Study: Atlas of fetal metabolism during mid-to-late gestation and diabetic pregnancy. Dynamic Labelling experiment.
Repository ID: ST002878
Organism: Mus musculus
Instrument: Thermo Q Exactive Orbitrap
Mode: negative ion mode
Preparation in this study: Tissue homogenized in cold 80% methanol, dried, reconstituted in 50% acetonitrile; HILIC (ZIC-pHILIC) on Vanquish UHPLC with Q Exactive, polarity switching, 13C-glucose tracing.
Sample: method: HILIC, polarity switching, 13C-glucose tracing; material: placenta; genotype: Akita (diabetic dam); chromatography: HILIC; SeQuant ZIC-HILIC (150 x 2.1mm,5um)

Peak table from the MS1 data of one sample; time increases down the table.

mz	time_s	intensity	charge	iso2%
134.969	356	2.6e4	-	-
179.909	356	2.6e4	-	-
193.070	359	5.3e4	-	-
116.955	359	4.1e4	-	-
266.010	359	3.9e4	-	-
137.034	359	3.4e4	-	-
141.065	362	1.7e5	-	-
131.081	362	8.5e4	-	-
258.028	362	6.0e4	-	-
136.050	362	4.6e4	-	-
72.992	362	3.8e4	-	-
416.840	365	1.7e5	-	-
514.759	365	1.6e5	-	-
476.803	365	1.6e5	-	-
438.847	365	1.3e5	-	-
209.029	365	1.1e5	-	-
498.785	365	1.1e5	-	-
296.900	365	1.0e5	-	-
340.889	365	9.4e4	-	-
434.812	365	9.0e4	-	-
215.032	365	8.5e4	-	-
341.858	365	8.1e4	-	-
362.871	365	7.6e4	-	-
516.757	365	7.5e4	-	-
332.858	365	6.8e4	-	-
414.803	365	6.5e4	-	-
441.814	365	6.2e4	-	-
91.029	365	6.1e4	-	-
206.029	365	5.3e4	-	-
538.803	365	5.0e4	-	-
478.801	365	4.7e4	-	-
343.894	365	4.3e4	-	-
576.759	365	4.1e4	-	-
152.034	365	4.1e4	-	-
154.061	365	4.1e4	-	-
100.963	365	3.5e4	-	-
312.868	365	3.1e4	-	-
303.902	368	2.1e5	-	-
240.972	368	1.9e5	-	-
287.929	368	1.5e5	-	-
116.034	368	1.3e5	-	-
97.026	368	1.3e5	-	-
516.834	368	1.2e5	-	-
150.016	368	1.2e5	-	-
434.889	368	1.2e5	-	-
440.923	368	1.2e5	-	-
231.097	368	1.2e5	-	-
359.868	368	1.1e5	-	-
181.985	368	1.1e5	-	-
478.878	368	9.9e4	-	-
416.878	368	9.9e4	-	-
281.004	368	9.7e4	-	-
190.034	368	9.6e4	-	-
500.861	368	9.3e4	-	-
101.019	368	8.8e4	-	-
174.956	368	8.3e4	-	-
101.026	368	7.9e4	-	-
418.915	368	7.8e4	-	-
144.974	368	7.7e4	-	-
258.944	368	7.3e4	-	-
599.952	368	7.1e4	-	-
306.041	368	7.0e4	-	-
302.934	368	6.7e4	-	-
123.005	368	6.5e4	-	-
344.900	368	6.4e4	-	-
234.967	368	5.9e4	-	-
403.858	368	5.0e4	-	-
262.916	368	4.6e4	-	-
418.838	368	4.6e4	-	-
322.918	368	4.0e4	-	-
82.028	368	3.8e4	-	-
130.050	371	2.0e5	-	-
222.961	371	1.7e5	-	-
113.000	371	1.7e5	-	-
507.157	371	1.6e5	-	-
181.047	371	1.6e5	-	-
206.102	371	1.6e5	-	-
204.087	371	1.4e5	-	-
153.031	371	1.4e5	-	-
423.233	371	1.4e5	-	-
360.105	371	1.3e5	-	-
185.006	371	1.3e5	-	-
100.039	371	1.3e5	-	-
128.070	371	1.3e5	-	-
136.015	371	1.0e5	-	-
195.038	371	9.5e4	-	-
245.006	371	9.1e4	-	-
210.037	371	8.7e4	-	-
330.079	371	8.5e4	-	-
178.971	371	8.5e4	-	-
278.967	371	8.4e4	-	-
462.040	371	7.9e4	-	-
155.010	371	7.3e4	-	-
327.158	371	6.9e4	-	-
196.073	371	6.2e4	-	-
175.000	371	5.6e4	-	-
161.044	371	5.1e4	-	-
358.030	371	5.0e4	-	-
572.078	371	4.9e4	-	-
344.074	371	4.7e4	-	-
